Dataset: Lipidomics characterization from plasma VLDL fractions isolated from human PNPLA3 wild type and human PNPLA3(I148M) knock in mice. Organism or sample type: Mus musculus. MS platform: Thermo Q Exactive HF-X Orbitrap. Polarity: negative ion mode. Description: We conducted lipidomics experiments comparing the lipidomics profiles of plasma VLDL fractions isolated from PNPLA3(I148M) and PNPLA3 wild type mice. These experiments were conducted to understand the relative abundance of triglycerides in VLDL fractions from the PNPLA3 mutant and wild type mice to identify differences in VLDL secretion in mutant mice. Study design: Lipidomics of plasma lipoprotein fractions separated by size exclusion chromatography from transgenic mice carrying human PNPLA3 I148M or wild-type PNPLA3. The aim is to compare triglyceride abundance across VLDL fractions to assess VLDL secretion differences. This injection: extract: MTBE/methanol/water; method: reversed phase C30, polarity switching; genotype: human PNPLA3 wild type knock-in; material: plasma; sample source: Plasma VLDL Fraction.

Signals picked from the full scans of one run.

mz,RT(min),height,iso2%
522.9106,13.15,1.1e5,-
357.0777,13.15,1.1e5,-
582.9095,13.15,1.0e5,-
385.1347,13.15,9.8e4,-
634.8813,13.15,7.6e4,-
506.8729,13.15,7.6e4,-
399.1504,13.15,7.6e4,-
301.1152,13.15,7.6e4,-
315.0819,13.15,7.5e4,-
202.9179,13.15,6.4e4,-
485.4213,13.15,5.3e4,-
482.9582,13.17,1.9e5,-
1001.5686,13.17,1.7e5,-
814.6007,13.17,1.7e5,-
787.5773,13.17,1.6e5,49
793.6306,13.17,1.4e5,-
602.8543,13.17,1.2e5,-
864.5847,13.17,1.1e5,-
427.9719,13.17,1.0e5,-
492.8565,13.17,1.0e5,-
540.9240,13.17,9.8e4,-
588.8360,13.17,8.4e4,-
935.5879,13.17,7.8e4,-
216.1178,13.17,7.3e4,-
355.1244,13.17,7.0e4,-
554.9392,13.17,6.9e4,-
519.9195,13.17,6.2e4,-
927.5648,13.18,1.7e5,-
499.4364,13.18,1.5e5,-
552.9430,13.18,1.5e5,-
880.6180,13.18,1.5e5,-
224.9661,13.18,1.4e5,-
688.9587,13.18,1.4e5,-
514.9220,13.18,1.1e5,-
794.9523,13.18,1.1e5,-
777.6359,13.18,1.0e5,-
494.8531,13.18,8.6e4,-
209.1543,13.18,8.5e4,-
542.8554,13.18,7.6e4,-
327.0927,13.18,7.3e4,-
472.9112,13.18,6.6e4,-
357.1530,13.18,5.7e4,-
948.6050,13.18,5.5e4,-
458.8950,13.20,1.3e5,-
555.4989,13.20,1.1e5,-
995.5511,13.20,1.1e5,-
508.8943,13.20,1.1e5,-
386.1301,13.20,1.0e5,-
590.8984,13.20,1.0e5,-
427.1566,13.20,9.3e4,-
460.8918,13.20,8.6e4,-
249.1203,13.20,8.1e4,-
855.5640,13.20,7.3e4,-
429.1357,13.20,6.9e4,-
572.8225,13.20,6.6e4,-
540.8584,13.21,2.0e5,-
287.0986,13.21,1.3e5,-
290.1196,13.21,1.2e5,-
690.9559,13.21,1.0e5,-
642.8080,13.21,9.7e4,-
844.9483,13.21,8.9e4,-
480.9607,13.21,8.1e4,-
548.8836,13.21,7.9e4,-
517.9225,13.21,7.8e4,-
470.9138,13.21,7.7e4,-
231.1102,13.21,7.6e4,-
329.1586,13.21,6.8e4,-
934.5846,13.23,1.9e5,-
500.9067,13.23,1.8e5,-
554.8744,13.23,1.7e5,-
550.9456,13.23,1.5e5,-
466.9451,13.23,1.4e5,-
770.9622,13.23,1.4e5,-
456.8981,13.23,1.4e5,-
486.9529,13.23,1.4e5,-
341.1083,13.23,1.2e5,-
556.8714,13.23,1.1e5,-
344.0910,13.23,1.0e5,-
795.5935,13.23,9.5e4,-
772.9591,13.23,8.8e4,-
218.0781,13.23,8.5e4,-
490.8592,13.23,8.3e4,-
911.5864,13.23,7.5e4,-
584.8413,13.23,7.3e4,-
257.1253,13.23,6.5e4,-
301.5254,13.23,6.5e4,-
503.9077,13.23,6.5e4,-
276.1038,13.23,6.3e4,-
632.8833,13.23,5.9e4,-
472.9364,13.24,1.6e5,-
534.9320,13.24,1.0e5,-
325.1845,13.24,9.5e4,-
345.9829,13.24,9.1e4,-
548.9486,13.24,6.2e4,-
608.8467,13.26,1.9e5,-
507.2079,13.26,1.4e5,-
624.8593,13.26,1.4e5,-
652.8295,13.26,1.1e5,-
284.9430,13.26,8.0e4,-
400.1095,13.26,7.3e4,-
654.8264,13.27,1.9e5,-
852.5778,13.27,1.3e5,-
317.0968,13.27,1.2e5,-
397.3693,13.27,7.8e4,-
573.8920,13.27,6.8e4,-
239.0671,13.27,5.9e4,-
413.0908,13.29,9.1e4,-
331.1131,13.29,8.7e4,-
383.1190,13.29,7.3e4,-
230.0975,13.29,7.2e4,-
746.5156,13.30,2.2e5,-
342.0536,13.30,7.3e4,-
249.0089,13.32,1.7e5,-
854.5920,13.33,8.8e4,-
314.9092,13.33,6.9e4,-
236.1057,13.33,6.3e4,-
339.9046,13.35,1.1e5,-
285.9094,13.35,7.8e4,-
280.0901,13.36,1.1e5,-
294.9540,13.36,8.9e4,-
358.0868,13.36,7.9e4,-
511.4741,13.36,5.5e4,-
249.9640,13.38,1.4e5,-
861.5508,13.38,8.1e4,-
372.1273,13.38,6.7e4,-
514.8940,13.40,7.4e4,-
554.9393,13.40,5.6e4,-
224.9633,13.42,1.2e5,-
207.9309,13.45,1.8e5,-
236.9302,13.45,1.6e5,-
222.8782,13.45,9.7e4,-
384.9485,13.45,7.6e4,-
212.9650,13.45,6.7e4,-
362.9418,13.46,6.4e4,-
315.0830,13.46,5.4e4,-
840.5779,13.49,1.3e5,-
329.1587,13.49,5.7e4,-
708.5473,13.51,1.5e5,-
248.8297,13.51,1.0e5,-
777.5417,13.51,9.2e4,-
376.0683,13.51,6.6e4,-
756.9462,13.52,8.7e4,-
278.1112,13.52,6.7e4,-
249.9638,13.54,1.4e5,-
218.0782,13.55,5.8e4,-
248.7302,13.58,1.0e5,-
840.9471,13.58,6.1e4,-
212.9648,13.58,5.9e4,-
748.5300,13.60,1.1e5,-
582.8832,13.60,6.0e4,-
231.0485,13.60,5.8e4,-
658.8206,13.61,8.8e4,-
719.5882,13.61,7.7e4,-
301.1153,13.63,6.3e4,-
576.8828,13.63,5.5e4,-
249.9638,13.64,1.0e5,-
247.7948,13.66,9.7e4,-
325.1847,13.66,8.7e4,-
616.8707,13.67,7.5e4,-
248.8263,13.69,8.9e4,-
239.9030,13.69,8.4e4,-
812.5820,13.70,1.0e5,-
534.9318,13.70,6.5e4,-
816.5772,13.71,1.4e5,-
249.9635,13.71,1.1e5,-
278.1111,13.73,9.2e4,-
642.8073,13.73,6.7e4,-
722.5139,13.74,1.2e5,-
393.9437,13.76,8.8e4,-
353.9549,13.76,8.0e4,-
731.6227,13.76,7.8e4,-
202.9180,13.76,6.7e4,-
803.5647,13.76,5.9e4,-
838.5984,13.78,8.9e4,-
290.1196,13.78,7.3e4,-
218.0781,13.78,5.6e4,-
231.1104,13.78,5.3e4,-
702.5090,13.81,9.2e4,-
825.6356,13.81,8.3e4,-
757.6480,13.83,1.8e5,-
209.9266,13.83,5.4e4,-
228.9054,13.85,5.4e4,-
664.5726,13.88,1.4e5,-
249.9637,13.91,1.3e5,-
249.1178,13.91,9.1e4,-
690.9557,13.91,6.0e4,-
259.9361,13.92,1.0e5,-
640.8106,13.92,9.0e4,-
232.9319,13.94,2.1e5,-
350.8677,13.94,1.6e5,-
285.9092,13.94,1.4e5,-
317.9655,13.94,1.4e5,-
362.8763,13.94,1.4e5,-
562.8748,13.94,1.3e5,-
314.9096,13.94,1.2e5,-
472.9363,13.95,7.3e4,-
946.5810,13.97,1.1e5,-
362.9418,13.97,7.3e4,-
400.1089,13.97,7.1e4,-
250.1604,13.98,8.4e4,-
